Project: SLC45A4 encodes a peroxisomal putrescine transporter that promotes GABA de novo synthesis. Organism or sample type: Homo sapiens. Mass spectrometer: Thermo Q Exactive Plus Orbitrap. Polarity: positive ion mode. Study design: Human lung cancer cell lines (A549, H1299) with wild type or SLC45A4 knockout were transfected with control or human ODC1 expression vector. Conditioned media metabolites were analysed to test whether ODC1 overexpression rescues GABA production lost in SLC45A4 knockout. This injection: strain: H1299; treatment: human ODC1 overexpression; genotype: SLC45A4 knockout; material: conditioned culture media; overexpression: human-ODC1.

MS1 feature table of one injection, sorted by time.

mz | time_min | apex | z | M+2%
386.074 | 1.96 | 4.8e4 | - | -
148.097 | 1.96 | 1.8e5 | - | -
284.331 | 1.96 | 1.8e5 | - | -
304.285 | 1.96 | 1.8e5 | - | -
103.087 | 1.96 | 1.5e5 | - | -
246.243 | 1.96 | 1.3e5 | - | -
294.207 | 1.96 | 1.3e5 | - | -
192.123 | 1.96 | 1.2e5 | - | -
325.197 | 1.96 | 1.2e5 | - | -
270.279 | 1.96 | 7.7e4 | - | -
175.108 | 1.96 | 6.7e4 | - | -
403.101 | 1.96 | 6.6e4 | - | -
209.129 | 1.96 | 6.5e4 | - | -
172.097 | 1.96 | 6.4e4 | - | -
237.159 | 1.96 | 6.0e4 | - | -
168.138 | 1.96 | 5.9e4 | - | -
207.124 | 1.96 | 5.1e4 | - | -
247.154 | 1.96 | 4.9e4 | - | -
167.107 | 1.96 | 4.7e4 | - | -
204.052 | 1.97 | 2.9e5 | - | -
160.062 | 1.97 | 2.5e5 | - | -
214.253 | 1.97 | 1.5e5 | - | -
230.140 | 1.97 | 1.5e5 | - | -
372.244 | 1.97 | 1.4e5 | - | -
369.224 | 1.97 | 8.3e4 | - | -
327.142 | 1.97 | 8.3e4 | - | -
322.186 | 1.97 | 8.1e4 | - | -
252.189 | 1.97 | 7.3e4 | - | -
138.066 | 1.97 | 6.5e4 | - | -
195.186 | 1.97 | 5.6e4 | - | -
181.134 | 1.97 | 5.6e4 | - | -
204.102 | 1.97 | 5.6e4 | - | -
295.158 | 1.97 | 5.6e4 | - | -
182.139 | 1.97 | 5.3e4 | - | -
266.175 | 1.97 | 5.3e4 | - | -
237.169 | 1.97 | 4.9e4 | - | -
240.196 | 1.97 | 4.8e4 | - | -
281.171 | 1.97 | 1.5e5 | - | -
178.986 | 1.97 | 1.4e5 | - | -
221.079 | 1.97 | 1.2e5 | - | -
167.118 | 1.97 | 8.2e4 | - | -
302.090 | 1.97 | 6.7e4 | - | -
253.191 | 1.97 | 6.4e4 | - | -
300.290 | 1.97 | 6.4e4 | - | -
316.321 | 1.97 | 6.1e4 | - | -
245.136 | 1.97 | 5.3e4 | - | -
180.982 | 1.97 | 5.2e4 | - | -
222.149 | 1.97 | 4.8e4 | - | -
207.018 | 1.98 | 1.9e5 | - | -
406.280 | 1.98 | 1.8e5 | - | -
195.114 | 1.98 | 1.7e5 | - | -
358.228 | 1.98 | 1.3e5 | - | -
459.304 | 1.98 | 1.2e5 | - | -
182.118 | 1.98 | 1.2e5 | - | -
223.154 | 1.98 | 1.1e5 | - | -
653.425 | 1.98 | 1.0e5 | 2 | -
168.102 | 1.98 | 1.0e5 | - | -
763.994 | 1.98 | 9.5e4 | 2 | -
200.237 | 1.98 | 9.2e4 | - | -
372.259 | 1.98 | 9.0e4 | - | -
258.279 | 1.98 | 8.9e4 | - | -
241.116 | 1.98 | 7.4e4 | - | -
282.191 | 1.98 | 7.3e4 | - | -
413.250 | 1.98 | 7.1e4 | - | -
200.968 | 1.98 | 6.5e4 | - | -
195.149 | 1.98 | 6.2e4 | - | -
482.406 | 1.98 | 5.9e4 | - | -
126.092 | 1.98 | 5.7e4 | - | -
140.107 | 1.98 | 4.6e4 | - | -
351.213 | 1.99 | 2.6e5 | - | -
335.106 | 1.99 | 2.6e5 | - | -
158.191 | 1.99 | 2.0e5 | - | -
152.107 | 1.99 | 1.9e5 | - | -
290.269 | 1.99 | 1.8e5 | - | -
497.344 | 1.99 | 1.8e5 | - | -
697.454 | 1.99 | 1.7e5 | - | -
675.440 | 1.99 | 1.7e5 | 2 | -
592.391 | 1.99 | 1.6e5 | - | -
272.259 | 1.99 | 1.6e5 | - | -
226.129 | 1.99 | 1.5e5 | - | -
395.239 | 1.99 | 1.5e5 | - | -
416.286 | 1.99 | 1.5e5 | - | -
785.505 | 1.99 | 1.4e5 | - | -
719.968 | 1.99 | 1.3e5 | 2 | -
157.170 | 1.99 | 1.3e5 | - | -
226.034 | 1.99 | 1.3e5 | - | -
631.414 | 1.99 | 1.2e5 | 2 | -
446.260 | 1.99 | 1.2e5 | - | -
155.118 | 1.99 | 1.1e5 | - | -
328.212 | 1.99 | 1.1e5 | - | -
326.196 | 1.99 | 1.0e5 | - | -
291.117 | 1.99 | 1.0e5 | - | -
253.128 | 1.99 | 8.6e4 | - | -
299.149 | 1.99 | 8.5e4 | - | -
289.162 | 1.99 | 8.4e4 | - | -
176.071 | 1.99 | 8.4e4 | - | -
494.325 | 1.99 | 8.0e4 | - | -
490.286 | 1.99 | 7.9e4 | - | -
112.113 | 1.99 | 7.3e4 | - | -
179.118 | 1.99 | 7.3e4 | - | -
185.129 | 1.99 | 7.1e4 | - | -
209.139 | 1.99 | 6.8e4 | - | -
711.468 | 1.99 | 6.5e4 | - | -
443.775 | 1.99 | 6.3e4 | - | -
220.118 | 1.99 | 5.6e4 | - | -
252.207 | 1.99 | 5.2e4 | - | -
156.139 | 1.99 | 3.1e5 | - | -
186.222 | 1.99 | 2.8e5 | - | -
138.092 | 1.99 | 2.6e5 | - | -
358.207 | 1.99 | 2.6e5 | - | -
270.155 | 1.99 | 2.6e5 | - | -
200.201 | 1.99 | 2.2e5 | - | -
460.312 | 1.99 | 2.0e5 | - | -
182.081 | 1.99 | 2.0e5 | - | -
219.175 | 1.99 | 1.7e5 | - | -
401.263 | 1.99 | 1.4e5 | 2 | -
201.196 | 1.99 | 1.3e5 | - | -
214.984 | 1.99 | 1.1e5 | - | -
191.092 | 1.99 | 1.1e5 | - | -
235.118 | 1.99 | 1.0e5 | - | -
308.185 | 1.99 | 1.0e5 | - | -
355.233 | 1.99 | 9.6e4 | - | -
544.340 | 1.99 | 8.6e4 | - | -
209.013 | 1.99 | 7.9e4 | - | -
282.207 | 1.99 | 7.1e4 | - | -
156.113 | 1.99 | 6.8e4 | - | -
319.137 | 1.99 | 6.8e4 | - | -
146.060 | 1.99 | 6.5e4 | - | -
236.165 | 1.99 | 6.3e4 | - | -
153.103 | 1.99 | 6.0e4 | - | -
184.133 | 1.99 | 5.8e4 | - | -
332.183 | 1.99 | 5.5e4 | - | -
238.165 | 1.99 | 5.4e4 | - | -
160.043 | 2.00 | 2.1e5 | - | -
377.233 | 2.00 | 2.0e5 | 2 | -
504.338 | 2.00 | 1.8e5 | - | -
741.480 | 2.00 | 1.8e5 | 2 | -
150.055 | 2.00 | 1.7e5 | - | -
763.493 | 2.00 | 1.5e5 | 1 | -
133.086 | 2.00 | 1.2e5 | - | -
267.180 | 2.00 | 1.2e5 | - | -
368.255 | 2.00 | 1.1e5 | - | -
144.175 | 2.00 | 1.0e5 | - | -
84.056 | 2.00 | 9.9e4 | - | -
740.465 | 2.00 | 8.6e4 | - | -
724.469 | 2.00 | 8.6e4 | - | -
379.751 | 2.00 | 7.3e4 | - | -
343.296 | 2.00 | 6.7e4 | - | -
487.299 | 2.00 | 6.7e4 | - | -
245.267 | 2.00 | 6.6e4 | - | -
182.191 | 2.00 | 6.6e4 | - | -
467.299 | 2.00 | 6.6e4 | - | -
316.176 | 2.00 | 6.5e4 | - | -
241.095 | 2.00 | 6.3e4 | - | -
156.102 | 2.00 | 6.1e4 | - | -
251.176 | 2.00 | 5.8e4 | - | -
177.112 | 2.00 | 5.4e4 | - | -
534.313 | 2.00 | 5.3e4 | - | -
231.207 | 2.00 | 5.1e4 | - | -
652.412 | 2.00 | 3.1e5 | - | -
314.181 | 2.00 | 2.8e5 | - | -
472.276 | 2.00 | 2.7e5 | 1 | -
522.356 | 2.00 | 2.6e5 | 1 | -
692.407 | 2.00 | 2.4e5 | 1 | -
421.260 | 2.00 | 2.3e5 | 2 | -
297.218 | 2.00 | 1.9e5 | - | -
209.103 | 2.00 | 1.8e5 | - | -
201.976 | 2.00 | 1.7e5 | - | -
402.234 | 2.00 | 1.7e5 | - | -
696.438 | 2.00 | 1.7e5 | - | -
719.467 | 2.00 | 1.6e5 | 1 | -
349.122 | 2.00 | 1.5e5 | - | -
415.278 | 2.00 | 1.5e5 | 2 | -
636.417 | 2.00 | 1.4e5 | - | -
357.236 | 2.00 | 1.4e5 | - | -
305.158 | 2.00 | 1.3e5 | - | -
126.066 | 2.00 | 1.3e5 | - | -
384.223 | 2.00 | 1.2e5 | - | -
207.144 | 2.00 | 1.2e5 | - | -
296.171 | 2.00 | 1.2e5 | - | -
321.131 | 2.00 | 1.2e5 | - | -
465.286 | 2.00 | 1.1e5 | - | -
786.007 | 2.00 | 1.1e5 | - | -
174.149 | 2.00 | 9.7e4 | - | -
240.181 | 2.00 | 9.6e4 | - | -
807.519 | 2.00 | 9.2e4 | - | -
172.058 | 2.00 | 9.2e4 | - | -
357.088 | 2.00 | 9.0e4 | - | -
780.459 | 2.00 | 8.9e4 | - | -
227.176 | 2.00 | 8.3e4 | - | -
439.266 | 2.00 | 8.1e4 | - | -
703.575 | 2.00 | 7.9e4 | - | -
263.121 | 2.00 | 7.7e4 | - | -
445.289 | 2.00 | 7.6e4 | - | -
355.221 | 2.00 | 7.4e4 | - | -
141.102 | 2.00 | 7.2e4 | - | -
829.532 | 2.00 | 6.8e4 | - | -
503.330 | 2.00 | 6.6e4 | - | -
203.971 | 2.00 | 6.3e4 | - | -
173.129 | 2.00 | 5.7e4 | - | -
328.233 | 2.00 | 5.4e4 | - | -
399.248 | 2.01 | 2.8e5 | 2 | -
261.131 | 2.01 | 2.4e5 | - | -
428.250 | 2.01 | 1.9e5 | - | -
548.365 | 2.01 | 1.8e5 | - | -
443.273 | 2.01 | 1.7e5 | - | -
225.030 | 2.01 | 1.6e5 | - | -
736.433 | 2.01 | 1.4e5 | - | -
437.291 | 2.01 | 1.3e5 | - | -
275.110 | 2.01 | 1.3e5 | - | -
697.955 | 2.01 | 1.1e5 | - | -
423.275 | 2.01 | 1.1e5 | - | -
393.265 | 2.01 | 1.1e5 | - | -
481.317 | 2.01 | 1.1e5 | - | -
680.443 | 2.01 | 1.0e5 | - | -
340.197 | 2.01 | 8.5e4 | - | -
347.083 | 2.01 | 6.4e4 | - | -
155.154 | 2.01 | 5.8e4 | - | -
226.165 | 2.01 | 5.4e4 | - | -
208.935 | 2.01 | 5.3e4 | - | -
231.084 | 2.01 | 1.6e5 | - | -
184.003 | 2.01 | 1.4e5 | - | -
243.003 | 2.01 | 9.8e4 | - | -
327.201 | 2.01 | 9.7e4 | - | -
211.181 | 2.01 | 5.9e4 | - | -
139.087 | 2.01 | 5.2e4 | - | -
207.124 | 2.01 | 5.1e4 | - | -
163.100 | 2.02 | 7.2e4 | - | -
353.091 | 2.02 | 5.5e4 | - | -
107.967 | 2.02 | 2.0e5 | - | -
535.884 | 2.04 | 2.9e5 | - | -
576.911 | 2.04 | 2.5e5 | - | -
214.988 | 2.04 | 2.1e5 | - | -
595.935 | 2.04 | 1.5e5 | - | -
325.103 | 2.04 | 1.0e5 | - | -
244.191 | 2.05 | 1.3e5 | - | -
138.055 | 2.05 | 6.6e4 | - | -
158.013 | 2.06 | 5.0e4 | - | -
169.127 | 2.06 | 4.7e4 | - | -
242.100 | 2.06 | 4.5e4 | - | -
214.984 | 2.07 | 4.6e4 | - | -
146.081 | 2.07 | 4.5e4 | - | -
219.110 | 2.09 | 7.6e4 | - | -
222.005 | 2.09 | 2.6e5 | - | -
206.078 | 2.09 | 1.4e5 | - | -
199.039 | 2.09 | 1.2e5 | - | -
241.973 | 2.09 | 5.3e4 | - | -
399.178 | 2.09 | 4.5e4 | - | -
167.049 | 2.10 | 1.4e5 | - | -
298.186 | 2.10 | 8.3e4 | - | -
253.045 | 2.10 | 7.5e4 | - | -
668.822 | 2.10 | 5.0e4 | - | -
146.165 | 2.12 | 1.1e5 | - | -
229.987 | 2.12 | 4.5e4 | - | -
184.057 | 2.13 | 6.8e4 | - | -
225.072 | 2.13 | 9.3e4 | - | -
183.062 | 2.13 | 5.9e4 | - | -
200.034 | 2.14 | 1.3e5 | - | -
143.118 | 2.14 | 5.1e4 | - | -
166.055 | 2.15 | 5.2e4 | - | -
595.934 | 2.17 | 3.1e5 | 1 | -
256.014 | 2.17 | 1.4e5 | - | -
573.912 | 2.17 | 8.7e4 | - | -
595.914 | 2.17 | 8.3e4 | 1 | -
577.872 | 2.17 | 6.7e4 | - | -
586.964 | 2.17 | 5.9e4 | - | -
617.888 | 2.17 | 5.3e4 | - | -
588.959 | 2.17 | 2.8e5 | 1 | -
619.883 | 2.17 | 2.4e5 | 1 | -
612.941 | 2.17 | 1.3e5 | 1 | -
550.915 | 2.17 | 1.1e5 | - | -
540.890 | 2.17 | 9.8e4 | - | -
610.932 | 2.17 | 8.6e4 | - | -
478.860 | 2.17 | 8.0e4 | - | -
591.938 | 2.17 | 7.5e4 | - | -
668.823 | 2.17 | 6.3e4 | - | -
593.938 | 2.17 | 6.3e4 | - | -
512.896 | 2.17 | 6.2e4 | - | -
593.905 | 2.17 | 6.2e4 | - | -
657.945 | 2.17 | 6.2e4 | - | -
146.019 | 2.17 | 5.1e4 | - | -
495.869 | 2.17 | 5.0e4 | - | -
567.943 | 2.18 | 7.5e4 | - | -
210.019 | 2.18 | 4.6e4 | - | -
281.096 | 2.20 | 4.5e4 | - | -
115.123 | 2.21 | 1.1e5 | - | -
496.806 | 2.22 | 6.4e4 | - | -
518.318 | 2.24 | 2.1e5 | 2 | -
610.932 | 2.24 | 5.2e4 | - | -
586.964 | 2.24 | 5.0e4 | - | -
589.962 | 2.24 | 4.6e4 | - | -
628.383 | 2.24 | 2.9e5 | 2 | -
562.344 | 2.24 | 2.6e5 | 2 | -
672.409 | 2.24 | 2.0e5 | 2 | -
650.898 | 2.24 | 1.7e5 | 2 | -
474.292 | 2.24 | 9.8e4 | 2 | -
593.938 | 2.24 | 5.3e4 | - | -
228.196 | 2.24 | 4.6e4 | - | -
617.887 | 2.24 | 4.5e4 | - | -
596.938 | 2.24 | 4.5e4 | - | -
606.370 | 2.25 | 2.9e5 | 2 | -
584.357 | 2.25 | 2.8e5 | 2 | -
540.331 | 2.25 | 2.2e5 | 2 | -
694.422 | 2.25 | 1.3e5 | 1 | -
496.305 | 2.25 | 1.3e5 | - | -
180.979 | 2.25 | 6.5e4 | - | -
86.061 | 2.25 | 4.9e4 | - | -
223.059 | 2.25 | 4.6e4 | - | -
650.396 | 2.26 | 2.4e5 | - | -
738.449 | 2.26 | 7.5e4 | - | -
694.924 | 2.28 | 1.1e5 | - | -
452.278 | 2.28 | 4.9e4 | - | -
588.959 | 2.28 | 2.5e5 | 1 | -
585.360 | 2.28 | 7.7e4 | - | -
593.938 | 2.28 | 5.6e4 | - | -
573.912 | 2.28 | 5.5e4 | - | -
595.935 | 2.29 | 2.7e5 | 1 | -
619.883 | 2.29 | 2.1e5 | 1 | -
610.932 | 2.29 | 1.3e5 | - | -
550.915 | 2.29 | 9.8e4 | - | -
591.938 | 2.29 | 8.1e4 | - | -
593.905 | 2.29 | 7.3e4 | - | -
567.942 | 2.29 | 6.8e4 | - | -
586.964 | 2.29 | 5.8e4 | - | -
533.886 | 2.29 | 5.5e4 | - | -
577.873 | 2.29 | 5.4e4 | - | -
430.266 | 2.29 | 5.3e4 | - | -
668.823 | 2.29 | 5.1e4 | - | -
256.264 | 2.29 | 4.8e4 | - | -
738.950 | 2.29 | 4.8e4 | - | -
574.912 | 2.29 | 9.0e4 | - | -
242.053 | 2.29 | 5.0e4 | - | -
167.093 | 2.30 | 1.7e5 | - | -
716.435 | 2.30 | 1.1e5 | 2 | -
205.994 | 2.30 | 5.3e4 | - | -
140.068 | 2.30 | 5.0e4 | - | -
248.170 | 2.32 | 6.9e4 | - | -
184.046 | 2.32 | 6.4e4 | - | -
206.028 | 2.33 | 4.9e4 | - | -
134.060 | 2.34 | 7.3e4 | - | -
74.061 | 2.34 | 4.6e4 | - | -
258.030 | 2.36 | 5.1e4 | - | -
262.982 | 2.36 | 4.7e4 | - | -
610.932 | 2.37 | 1.1e5 | - | -
593.906 | 2.37 | 5.8e4 | - | -
593.938 | 2.37 | 4.5e4 | - | -
576.911 | 2.37 | 2.5e5 | 1 | -
619.883 | 2.37 | 1.9e5 | 1 | -
591.938 | 2.37 | 6.4e4 | - | -
478.860 | 2.37 | 6.2e4 | - | -
512.896 | 2.37 | 5.2e4 | - | -
400.254 | 2.37 | 4.7e4 | - | -
595.935 | 2.38 | 2.1e5 | 1 | -
588.959 | 2.38 | 2.1e5 | - | -
574.912 | 2.38 | 7.6e4 | - | -
567.942 | 2.38 | 6.1e4 | - | -
573.912 | 2.38 | 5.7e4 | - | -
577.872 | 2.38 | 4.9e4 | - | -
495.869 | 2.38 | 4.6e4 | - | -
668.823 | 2.39 | 4.9e4 | - | -
284.126 | 2.40 | 7.3e4 | - | -
139.018 | 2.41 | 4.6e4 | - | -
256.024 | 2.44 | 4.6e4 | - | -
232.023 | 2.45 | 6.4e4 | - | -
176.140 | 2.46 | 2.0e5 | - | -
133.983 | 2.46 | 1.1e5 | - | -
167.082 | 2.48 | 6.6e4 | - | -
619.883 | 2.52 | 2.3e5 | - | -
150.055 | 2.52 | 1.4e5 | - | -
478.860 | 2.52 | 8.6e4 | - | -
595.934 | 2.53 | 3.1e5 | 1 | -
574.913 | 2.53 | 1.0e5 | - | -
540.890 | 2.53 | 1.0e5 | - | -
610.932 | 2.53 | 9.7e4 | - | -
573.912 | 2.53 | 8.4e4 | - | -
577.872 | 2.53 | 7.3e4 | - | -
567.942 | 2.53 | 6.6e4 | - | -
101.108 | 2.53 | 6.3e4 | - | -
495.869 | 2.53 | 5.3e4 | - | -
657.945 | 2.53 | 4.9e4 | - | -
593.905 | 2.53 | 4.6e4 | - | -
119.086 | 2.53 | 4.5e4 | - | -
588.959 | 2.53 | 2.8e5 | 1 | -
256.014 | 2.53 | 1.4e5 | - | -
612.941 | 2.53 | 1.1e5 | 1 | -
591.938 | 2.53 | 8.7e4 | - | -
595.914 | 2.53 | 6.6e4 | - | -
586.964 | 2.53 | 5.2e4 | - | -
556.886 | 2.53 | 4.8e4 | - | -
550.915 | 2.54 | 1.1e5 | - | -
668.823 | 2.54 | 6.4e4 | - | -
512.896 | 2.54 | 5.6e4 | - | -
620.885 | 2.54 | 4.9e4 | - | -
342.168 | 2.58 | 4.6e4 | - | -
593.905 | 2.59 | 5.1e4 | - | -
195.186 | 2.63 | 4.7e4 | - | -
586.964 | 2.64 | 6.2e4 | - | -
595.935 | 2.64 | 3.1e5 | 1 | -
588.959 | 2.64 | 2.9e5 | 1 | -
610.932 | 2.64 | 1.5e5 | - | -
